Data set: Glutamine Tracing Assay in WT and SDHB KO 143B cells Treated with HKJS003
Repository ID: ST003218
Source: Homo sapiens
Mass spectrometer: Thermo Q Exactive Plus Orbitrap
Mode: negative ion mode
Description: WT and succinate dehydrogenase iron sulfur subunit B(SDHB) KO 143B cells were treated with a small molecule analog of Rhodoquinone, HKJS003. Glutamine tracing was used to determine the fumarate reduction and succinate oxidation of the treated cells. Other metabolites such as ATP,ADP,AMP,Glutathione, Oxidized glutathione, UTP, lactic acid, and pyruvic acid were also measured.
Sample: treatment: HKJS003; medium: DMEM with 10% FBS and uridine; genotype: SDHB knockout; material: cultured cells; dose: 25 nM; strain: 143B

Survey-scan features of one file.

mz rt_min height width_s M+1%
330.131 8.35 5.0e4 17 -
295.071 8.35 4.6e4 3 -
379.086 8.35 4.6e4 4 -
152.091 8.37 2.2e5 11 -
113.035 8.37 2.2e5 14 -
166.061 8.37 1.8e5 18 -
236.073 8.37 1.7e5 10 5
135.052 8.37 1.4e5 10 -
117.055 8.37 1.2e5 61 -
138.019 8.37 1.1e5 20 -
178.061 8.37 1.0e5 6 -
315.044 8.37 9.9e4 15 -
213.078 8.37 9.7e4 10 -
309.111 8.37 9.4e4 20 -
105.050 8.37 9.4e4 11 -
320.124 8.37 9.4e4 23 -
97.028 8.37 9.3e4 7 -
190.028 8.37 8.2e4 10 -
303.103 8.37 6.0e4 8 28
245.115 8.37 5.9e4 6 -
666.094 8.37 5.6e4 11 -
446.067 8.37 5.6e4 16 -
280.106 8.37 5.2e4 11 -
255.197 8.37 4.6e4 4 -
319.085 8.38 7.6e4 8 -
466.124 8.40 2.3e5 8 18
171.042 8.40 2.1e5 11 -
116.034 8.40 1.7e5 16 -
173.055 8.40 1.6e5 13 -
326.131 8.40 1.6e5 19 -
147.069 8.40 1.1e5 9 -
318.088 8.40 1.1e5 8 -
164.115 8.40 7.8e4 13 -
237.082 8.40 6.2e4 4 -
234.066 8.40 6.0e4 10 -
119.072 8.40 5.9e4 10 -
235.070 8.40 5.9e4 6 -
649.196 8.40 4.6e4 6 -
102.055 8.42 3.3e5 11 -
232.059 8.42 3.3e5 9 -
106.068 8.42 2.9e5 11 -
235.076 8.42 2.6e5 10 -
363.119 8.42 1.3e5 7 -
326.038 8.42 1.2e5 22 -
108.038 8.42 1.1e5 6 -
474.132 8.42 1.0e5 17 -
103.998 8.42 9.3e4 17 -
163.051 8.42 8.7e4 9 -
313.072 8.42 8.0e4 7 -
255.069 8.42 5.4e4 4 -
341.067 8.42 5.0e4 6 -
233.191 8.42 4.9e4 7 -
256.130 8.42 4.9e4 6 -
312.937 8.42 4.7e4 4 -
502.198 8.42 1.6e5 10 -
494.190 8.42 9.4e4 10 16
340.070 8.42 5.5e4 8 -
335.053 8.42 4.5e4 9 -
368.136 8.44 1.5e5 5 -
117.019 8.44 1.2e5 7 -
126.019 8.44 1.1e5 7 -
103.039 8.44 1.0e5 11 -
187.097 8.44 8.9e4 13 -
125.023 8.44 8.5e4 6 -
369.132 8.45 7.8e4 6 -
349.117 8.45 5.4e4 7 -
431.092 8.47 2.8e5 12 24
341.109 8.47 1.7e5 7 9
126.055 8.47 1.2e5 14 -
101.018 8.47 9.9e4 21 -
296.942 8.47 8.4e4 14 -
453.074 8.47 6.9e4 6 19
458.091 8.47 5.1e4 9 -
310.107 8.47 5.0e4 11 -
437.105 8.47 1.4e5 10 31
264.083 8.47 7.7e4 14 -
103.086 8.49 8.7e4 7 -
172.957 8.49 7.6e4 7 -
264.077 8.49 7.0e4 13 -
100.076 8.49 5.8e4 9 -
333.076 8.51 3.4e5 17 -
265.086 8.51 2.3e5 12 -
262.070 8.51 2.2e5 11 18
204.089 8.51 1.2e5 11 -
175.024 8.51 1.1e5 7 -
96.055 8.51 1.1e5 10 -
127.075 8.51 8.5e4 11 -
169.086 8.51 6.8e4 7 -
243.062 8.52 1.2e5 13 -
334.072 8.54 2.1e5 16 -
266.083 8.54 1.7e5 9 -
76.003 8.54 1.6e5 7 -
71.012 8.54 1.2e5 11 -
172.142 8.54 6.7e4 10 -
74.992 8.54 6.5e4 14 -
155.070 8.54 4.8e4 6 -
657.128 8.54 4.6e4 14 56
108.019 8.56 3.2e5 10 -
640.161 8.56 2.5e5 11 -
135.067 8.56 1.2e5 7 -
117.020 8.56 1.1e5 6 -
154.086 8.56 1.1e5 18 -
108.044 8.56 8.8e4 11 -
344.033 8.56 7.5e4 13 -
122.071 8.56 5.8e4 6 -
644.168 8.57 5.4e4 13 -
239.069 8.57 4.8e4 7 -
641.158 8.59 2.7e5 11 -
152.534 8.59 2.2e5 10 -
155.042 8.59 1.8e5 13 -
624.268 8.59 1.6e5 11 35
614.160 8.59 1.2e5 10 -
625.190 8.59 1.0e5 9 36
174.078 8.59 1.0e5 11 -
165.040 8.59 8.0e4 9 -
199.134 8.59 7.8e4 10 -
98.035 8.59 6.7e4 7 -
359.169 8.59 6.6e4 10 -
321.131 8.59 5.6e4 16 -
228.099 8.59 4.7e4 14 -
618.253 8.59 2.2e5 13 -
273.086 8.59 1.2e5 14 -
645.176 8.59 1.1e5 10 -
647.172 8.59 8.1e4 11 -
329.055 8.59 7.8e4 18 -
286.061 8.61 3.4e5 10 -
619.176 8.61 3.1e5 9 51
153.065 8.61 3.1e5 7 -
146.035 8.61 2.9e5 10 -
225.089 8.61 2.5e5 3 -
214.073 8.61 2.5e5 9 -
212.094 8.61 2.4e5 6 -
108.038 8.61 2.4e5 7 -
123.019 8.61 2.1e5 18 -
158.046 8.61 2.0e5 9 -
117.019 8.61 2.0e5 4 -
623.270 8.61 2.0e5 11 -
196.062 8.61 2.0e5 9 -
191.093 8.61 1.8e5 4 -
226.073 8.61 1.6e5 2 -
134.071 8.61 1.5e5 9 -
205.073 8.61 1.5e5 18 -
635.144 8.61 1.5e5 11 52
230.105 8.61 1.5e5 4 -
178.062 8.61 1.5e5 10 -
172.051 8.61 1.5e5 10 -
89.013 8.61 1.4e5 10 -
146.054 8.61 1.4e5 11 -
160.007 8.61 1.4e5 11 -
243.100 8.61 1.4e5 5 -
293.083 8.61 1.3e5 12 -
242.105 8.61 1.3e5 3 -
143.045 8.61 1.2e5 14 -
241.084 8.61 1.2e5 6 -
218.068 8.61 1.1e5 6 -
240.089 8.61 1.1e5 5 -
269.116 8.61 1.1e5 3 -
162.078 8.61 1.1e5 10 -
224.094 8.61 1.1e5 4 -
646.284 8.61 1.1e5 13 63
169.051 8.61 1.0e5 10 -
343.083 8.61 1.0e5 7 -
223.074 8.61 1.0e5 3 -
259.095 8.61 1.0e5 16 -
100.003 8.61 9.7e4 11 -
246.100 8.61 9.6e4 3 -
225.099 8.61 9.2e4 14 -
227.105 8.61 8.9e4 5 -
338.067 8.61 8.6e4 10 -
609.255 8.61 8.5e4 13 -
249.090 8.61 8.0e4 4 -
110.043 8.61 7.9e4 6 -
166.017 8.61 7.8e4 7 -
177.033 8.61 7.7e4 7 -
267.100 8.61 7.5e4 4 -
271.095 8.61 7.2e4 4 -
305.045 8.61 7.1e4 16 -
230.068 8.61 7.0e4 3 -
622.186 8.61 6.9e4 11 -
229.073 8.61 6.2e4 4 -
270.112 8.61 6.1e4 4 -
274.095 8.61 6.1e4 4 -
227.068 8.61 5.6e4 3 -
344.080 8.61 4.9e4 7 -
278.116 8.61 4.9e4 4 -
256.085 8.61 4.8e4 7 -
618.178 8.61 3.5e5 9 -
624.192 8.61 2.2e5 10 -
613.161 8.61 2.1e5 10 -
632.269 8.61 2.0e5 11 47
623.195 8.61 1.7e5 10 -
651.301 8.61 1.3e5 12 62
642.158 8.61 1.2e5 13 -
663.140 8.61 6.3e4 14 -
662.143 8.61 6.0e4 13 -
638.153 8.61 5.9e4 9 -
616.171 8.61 5.6e4 10 -
615.159 8.61 5.1e4 10 -
368.011 8.61 4.8e4 11 -
646.174 8.63 1.4e5 13 -
